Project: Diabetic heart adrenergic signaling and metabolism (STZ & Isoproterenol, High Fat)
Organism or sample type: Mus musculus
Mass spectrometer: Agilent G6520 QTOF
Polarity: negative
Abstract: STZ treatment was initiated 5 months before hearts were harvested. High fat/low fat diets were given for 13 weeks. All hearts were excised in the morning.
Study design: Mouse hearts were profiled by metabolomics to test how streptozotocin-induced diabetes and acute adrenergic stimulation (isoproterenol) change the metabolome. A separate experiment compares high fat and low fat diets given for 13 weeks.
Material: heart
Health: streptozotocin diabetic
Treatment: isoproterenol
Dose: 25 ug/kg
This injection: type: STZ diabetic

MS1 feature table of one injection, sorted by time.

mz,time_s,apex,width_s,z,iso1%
665.040,561,3.8e3,17,1,21
722.997,561,1.8e3,16,-,-
144.057,561,1.6e3,13,-,-
379.027,561,1.5e3,19,-,-
796.183,561,1.4e3,15,-,-
498.006,561,1.2e3,11,-,-
635.957,561,1.0e3,7,-,-
856.135,561,9.4e2,13,-,-
237.077,561,9.2e2,13,-,-
256.079,561,9.1e2,27,-,-
289.038,561,9.1e2,10,-,-
804.528,561,8.7e2,32,-,-
614.906,561,8.6e2,23,-,-
943.174,561,8.6e2,11,-,-
1001.131,561,8.2e2,12,-,-
572.463,561,8.0e2,40,-,-
232.035,562,2.8e3,17,-,-
540.104,562,1.7e3,16,-,-
835.084,562,1.2e3,17,-,-
112.044,562,1.1e3,70,-,-
568.128,562,1.1e3,12,-,-
893.040,562,9.5e2,19,-,-
633.966,562,8.4e2,8,-,-
520.046,563,3.1e3,17,-,-
482.140,563,3.1e3,18,-,-
576.005,563,3.1e3,17,-,-
578.002,563,2.5e3,18,-,-
364.105,563,1.8e3,19,-,-
854.141,563,1.7e3,14,-,-
329.072,563,1.6e3,20,-,-
700.459,563,1.6e3,23,-,-
510.170,563,1.5e3,14,-,-
746.048,563,1.5e3,16,-,-
519.057,563,1.5e3,14,-,-
183.007,563,1.4e3,28,-,-
747.481,563,1.2e3,62,1,44
715.123,563,1.0e3,12,-,-
657.167,563,9.9e2,11,-,-
891.041,563,9.4e2,18,-,-
633.959,563,9.3e2,17,-,-
804.008,563,9.1e2,15,-,-
1066.028,563,9.0e2,13,-,-
807.469,563,8.8e2,11,-,-
284.254,563,8.5e2,34,-,-
1036.572,563,8.3e2,21,-,-
792.526,564,3.4e3,188,1,60
400.082,564,2.4e3,13,-,-
707.150,564,2.1e3,15,-,-
547.080,564,2.0e3,20,-,-
688.091,564,2.0e3,14,-,-
807.965,564,1.5e3,41,-,-
751.518,564,1.1e3,57,-,-
285.086,564,9.2e2,51,-,-
402.080,564,8.8e2,9,-,-
542.099,564,8.8e2,18,-,-
1121.984,564,8.7e2,54,-,-
693.151,564,8.2e2,11,-,-
686.095,565,3.4e3,18,-,-
649.198,565,3.0e3,15,1,42
541.103,565,3.0e3,17,-,-
597.060,565,2.9e3,14,1,27
228.055,565,1.9e3,29,-,-
744.051,565,1.9e3,17,-,-
504.053,565,1.8e3,17,-,-
263.015,565,1.7e3,10,-,-
463.027,565,1.2e3,8,-,-
729.128,565,1.1e3,13,-,-
709.143,565,1.1e3,9,-,-
657.017,565,9.3e2,8,-,-
802.008,565,8.3e2,15,-,-
429.012,566,3.9e3,18,1,19
671.172,566,1.5e3,13,-,-
172.052,566,1.5e3,16,-,-
832.497,566,1.5e3,28,-,-
765.106,566,1.2e3,16,-,-
912.098,566,1.1e3,15,-,-
599.478,566,1.1e3,41,-,-
687.079,566,1.1e3,8,-,-
657.011,566,1.0e3,12,-,-
309.052,566,9.6e2,17,-,-
914.091,566,9.3e2,13,-,-
655.016,566,8.7e2,13,-,-
407.959,567,3.3e3,22,-,-
561.082,567,2.7e3,18,-,-
525.108,567,2.5e3,16,1,26
395.089,567,1.5e3,21,-,-
806.472,567,1.3e3,19,-,-
959.943,567,1.2e3,31,-,-
657.553,567,1.0e3,48,-,-
621.034,567,9.1e2,14,-,-
532.154,567,8.9e2,11,-,-
208.041,567,8.2e2,19,-,-
226.988,568,3.3e3,21,-,-
150.009,568,1.7e3,26,-,-
488.967,568,1.3e3,16,-,-
583.064,568,1.3e3,16,-,-
708.074,568,1.2e3,8,-,-
289.031,568,1.1e3,15,-,-
467.913,568,1.0e3,25,-,-
597.986,568,1.0e3,16,-,-
767.102,568,1.0e3,11,-,-
234.034,568,1.0e3,20,-,-
260.967,569,2.1e3,20,-,-
540.030,569,2.0e3,22,-,-
452.992,569,1.3e3,19,-,-
600.473,569,1.2e3,40,-,-
563.079,569,1.2e3,16,-,-
415.017,570,2.9e3,17,-,-
397.053,570,2.8e3,19,-,-
656.550,570,2.0e3,71,-,-
450.996,570,1.9e3,18,-,-
463.022,570,1.7e3,20,-,-
486.971,570,1.3e3,18,-,-
465.917,570,1.3e3,19,-,-
619.038,570,1.1e3,17,-,-
127.144,570,9.5e2,6,-,-
764.486,570,9.2e2,30,-,-
991.925,570,8.7e2,75,-,-
250.038,570,8.3e2,13,-,-
562.077,570,8.3e2,10,-,-
371.984,571,2.5e3,29,-,-
354.017,571,1.9e3,30,-,-
417.016,571,1.1e3,21,-,-
635.960,571,1.0e3,13,-,-
126.985,571,8.5e2,11,-,-
833.511,571,8.0e2,20,-,-
264.983,572,3.6e3,20,-,-
289.036,572,1.3e3,14,-,-
284.945,572,1.1e3,18,-,-
562.010,572,9.9e2,17,-,-
306.985,572,8.8e2,26,-,-
590.229,573,1.7e3,15,-,-
450.992,573,1.6e3,15,-,-
455.009,573,1.6e3,20,-,-
411.972,573,1.3e3,13,-,-
169.038,573,1.1e3,9,-,-
658.552,573,1.0e3,60,-,-
145.979,573,9.7e2,7,-,-
406.140,573,8.1e2,21,-,-
520.984,574,1.3e3,15,-,-
373.981,574,1.2e3,13,-,-
312.987,575,3.2e3,21,-,-
477.943,575,1.5e3,22,-,-
266.980,575,1.4e3,22,-,-
429.940,575,1.3e3,18,-,-
965.971,575,1.3e3,36,-,-
472.975,575,1.1e3,17,-,-
465.108,575,1.1e3,26,-,-
577.995,575,1.1e3,6,-,-
340.907,575,8.6e2,9,-,-
578.932,575,8.4e2,11,-,-
153.007,575,8.1e2,6,-,-
378.956,576,2.1e3,21,-,-
204.053,576,2.0e3,11,-,-
965.966,576,1.6e3,54,-,-
282.947,576,1.5e3,23,-,-
327.218,576,1.4e3,55,-,-
332.950,576,1.3e3,19,-,-
520.977,576,1.1e3,8,-,-
322.939,576,1.0e3,20,-,-
370.943,577,2.1e3,22,-,-
388.907,577,2.0e3,19,-,-
138.048,577,1.4e3,18,-,-
390.907,577,1.2e3,23,-,-
428.899,577,1.1e3,14,-,-
443.113,577,1.1e3,34,-,-
535.900,577,8.8e2,15,-,-
636.182,577,8.2e2,13,-,-
517.939,577,8.1e2,17,-,-
431.938,578,9.7e2,13,-,-
991.523,578,9.3e2,13,-,-
372.941,578,7.9e2,16,-,-
436.912,579,1.6e3,21,-,-
829.464,579,9.6e2,38,-,-
233.034,579,9.1e2,24,-,-
376.946,579,8.7e2,18,-,-
446.867,579,8.3e2,10,-,-
738.480,579,8.0e2,47,-,-
269.952,580,1.8e3,26,-,-
494.870,580,9.2e2,21,-,-
386.907,580,8.1e2,14,-,-
682.563,580,8.0e2,48,-,-
162.951,581,2.2e3,27,-,-
418.949,581,1.3e3,20,-,-
328.949,581,1.2e3,14,-,-
248.960,581,1.2e3,64,-,-
434.911,581,8.4e2,10,-,-
832.511,582,1.0e3,8,-,-
272.074,582,1.0e3,12,-,-
865.548,582,1.0e3,26,-,-
138.935,582,9.7e2,26,-,-
541.117,582,9.7e2,15,-,-
1159.956,582,8.6e2,94,-,-
484.916,582,8.2e2,17,-,-
405.136,583,2.3e3,37,-,-
524.278,583,2.2e3,17,1,36
327.908,583,2.1e3,24,-,-
750.516,583,1.9e3,79,-,-
229.960,583,1.3e3,23,-,-
282.238,583,1.2e3,170,-,-
476.907,583,1.0e3,24,-,-
544.246,583,9.4e2,18,-,-
271.085,583,8.4e2,12,-,-
383.099,583,8.0e2,17,-,-
176.974,584,2.6e3,39,-,-
442.118,584,9.9e2,28,-,-
203.937,584,8.1e2,15,-,-
204.959,585,2.0e3,26,-,-
180.998,585,1.9e3,35,-,-
375.911,585,1.2e3,20,-,-
288.876,585,1.1e3,20,-,-
451.838,585,9.9e2,23,-,-
441.881,585,9.4e2,11,-,-
546.259,585,8.6e2,20,-,-
433.872,585,8.6e2,20,-,-
287.917,586,3.0e3,25,-,-
393.878,586,1.8e3,25,-,-
164.969,586,1.8e3,38,-,-
335.921,586,1.7e3,18,-,-
249.030,586,1.5e3,15,-,-
841.945,586,1.2e3,7,-,-
204.903,586,1.1e3,25,-,-
268.913,586,1.1e3,7,-,-
159.094,586,8.8e2,18,-,-
991.513,586,8.0e2,52,1,80
116.961,587,3.5e3,50,-,-
304.843,587,2.2e3,28,-,-
352.846,587,2.2e3,22,-,-
289.917,587,1.6e3,24,-,-
270.931,587,1.1e3,9,-,-
186.027,587,1.0e3,22,-,-
354.845,587,9.5e2,9,-,-
334.882,588,1.8e3,19,-,-
400.852,588,1.7e3,20,-,-
392.839,588,1.3e3,20,-,-
328.954,588,1.3e3,7,-,-
206.000,588,1.2e3,13,-,-
395.880,588,9.6e2,13,-,-
412.801,588,9.0e2,25,-,-
458.809,588,8.9e2,19,-,-
246.967,589,2.0e3,35,-,-
345.874,589,1.9e3,27,-,-
347.874,589,1.6e3,21,-,-
222.921,589,1.5e3,27,-,-
410.806,589,1.4e3,22,-,-
270.929,589,1.2e3,20,-,-
829.473,589,9.2e2,20,-,-
294.890,590,3.2e3,21,-,-
182.913,590,1.3e3,12,-,-
329.910,590,1.3e3,25,-,-
387.866,590,9.9e2,26,-,-
231.048,590,9.8e2,11,-,-
832.523,590,9.7e2,12,-,-
99.000,590,9.5e2,33,-,-
958.203,590,8.1e2,8,-,-
231.970,591,1.4e3,17,-,-
286.878,592,2.9e3,23,-,-
198.953,592,1.8e3,29,-,-
156.946,592,1.3e3,30,-,-
453.839,592,9.6e2,21,-,-
405.831,592,8.4e2,13,-,-
180.917,593,3.3e3,29,-,-
306.840,593,1.5e3,29,-,-
208.009,593,1.4e3,11,-,-
450.798,593,9.2e2,11,-,-
240.869,594,1.6e3,26,-,-
166.000,594,1.5e3,12,-,-
74.020,594,1.5e3,19,-,-
344.835,594,1.2e3,26,-,-
346.832,594,9.3e2,24,-,-
82.022,594,8.6e2,15,-,-
153.018,595,3.5e3,20,-,-
248.883,595,2.0e3,24,-,-
385.865,595,9.5e2,24,-,-
207.057,596,3.0e3,27,-,-
316.935,596,8.9e2,7,-,-
198.882,596,3.2e3,33,-,-
238.873,596,2.8e3,26,-,-
210.976,596,1.2e3,18,-,-
142.012,596,1.1e3,51,-,-
364.796,596,9.7e2,26,-,-
223.023,596,9.3e2,8,-,-
258.980,596,9.0e2,18,-,-
118.965,596,8.7e2,53,-,-
176.034,597,4.2e3,27,-,-
161.984,597,2.1e3,26,-,-
362.799,597,1.0e3,17,-,-
166.005,599,9.6e2,14,-,-
422.754,599,8.4e2,14,-,-
337.859,599,8.0e2,10,-,-
177.033,599,8.0e2,16,-,-
198.952,600,1.3e3,17,-,-
190.992,600,1.1e3,16,-,-
260.832,600,1.1e3,7,-,-
362.802,600,8.8e2,11,-,-
296.830,600,8.1e2,19,-,-
967.497,601,1.5e3,45,-,-
301.045,601,1.2e3,22,-,-
442.116,601,8.8e2,19,-,-
256.839,602,3.3e3,27,-,-
258.835,602,3.2e3,29,-,-
790.491,602,1.3e3,53,1,58
314.794,602,9.5e2,19,-,-
233.992,602,9.2e2,31,-,-
188.994,603,2.9e3,26,-,-
761.505,603,1.2e3,73,-,-
200.879,604,2.2e3,27,-,-
405.139,604,1.3e3,22,-,-
113.028,605,3.1e3,28,-,-
114.013,605,2.2e3,26,-,-
223.027,605,1.2e3,16,-,-
212.010,606,4.5e3,32,-,-
818.540,606,1.9e3,95,-,-
118.962,606,9.9e2,15,-,-
357.824,607,1.8e3,29,-,-
890.514,607,1.0e3,58,1,59
250.823,608,1.9e3,24,-,-
110.065,608,1.4e3,30,-,-
252.820,608,1.0e3,20,-,-
314.797,608,1.0e3,17,-,-
146.058,608,8.8e2,17,-,-
269.964,608,8.4e2,24,-,-
316.793,609,1.2e3,22,-,-
959.942,610,1.4e3,52,-,-
819.541,610,1.1e3,81,-,-
152.927,610,1.1e3,25,-,-
968.494,610,1.0e3,38,1,75
248.825,611,1.6e3,20,-,-
635.186,611,1.3e3,75,-,-
355.827,611,1.1e3,27,-,-
519.090,611,9.8e2,50,1,45
271.988,611,8.5e2,8,-,-
136.884,612,1.7e3,31,-,-
137.027,612,1.2e3,19,-,-
442.118,614,1.6e3,21,-,-
132.911,614,1.2e3,30,-,-
658.550,614,9.6e2,16,-,-
359.821,614,9.4e2,31,-,-
96.916,614,9.4e2,28,-,-
443.114,615,2.1e3,27,-,-
325.018,615,1.3e3,25,-,-
345.075,615,1.1e3,27,-,-
415.781,615,8.7e2,23,-,-
637.183,615,8.0e2,57,-,-
235.027,616,3.8e3,18,-,-
360.110,616,1.3e3,11,-,-
1003.431,616,1.0e3,25,-,-
986.446,617,1.6e3,26,-,-
367.228,617,1.4e3,22,-,-
217.017,617,9.4e2,13,-,-
957.560,617,8.4e2,7,-,-
195.801,618,8.0e2,25,-,-
152.875,619,3.8e3,29,-,-
247.028,619,2.3e3,20,-,-
135.022,619,1.7e3,10,-,-
154.871,619,1.6e3,25,-,-
820.453,619,1.6e3,20,1,60
266.987,619,9.5e2,9,-,-
564.566,619,8.3e2,14,-,-
441.115,620,3.9e3,30,-,-
247.031,620,2.5e3,17,-,-
928.490,620,2.3e3,27,-,-
209.014,620,1.9e3,13,-,-
208.834,620,1.3e3,20,-,-
500.617,620,1.3e3,15,-,-
232.913,620,1.3e3,16,-,-
968.503,620,8.4e2,5,-,-
930.495,620,8.2e2,19,-,-
846.477,620,8.2e2,7,-,-
215.023,621,2.9e3,21,-,-
214.034,621,2.6e3,6,-,-
421.209,621,2.5e3,33,1,27
927.493,621,1.7e3,21,-,-
504.610,621,1.2e3,16,-,-
198.945,621,1.2e3,6,-,-
274.039,621,1.1e3,20,-,-
278.092,621,1.1e3,8,-,-
163.015,621,9.5e2,7,-,-
247.104,621,9.2e2,8,-,-
1044.401,621,8.1e2,19,-,-
258.909,622,2.9e3,12,1,22
912.536,622,2.5e3,32,-,-
336.078,622,2.3e3,8,1,24
502.613,622,1.9e3,15,-,-
312.894,622,1.7e3,12,-,-
297.051,622,1.7e3,9,-,-
442.660,622,1.7e3,15,-,-
984.449,622,1.4e3,14,-,-
324.748,622,1.2e3,17,-,-
386.698,622,9.8e2,14,-,-
121.022,622,9.0e2,6,-,-
160.832,622,8.9e2,22,-,-
249.024,623,1.2e3,20,-,-
130.077,623,1.1e3,5,-,-
558.575,623,1.1e3,16,-,-
384.703,623,1.1e3,16,-,-
318.093,623,9.7e2,6,-,-
212.828,623,9.6e2,18,-,-
943.477,624,3.6e3,27,1,54
926.490,624,3.2e3,23,-,-
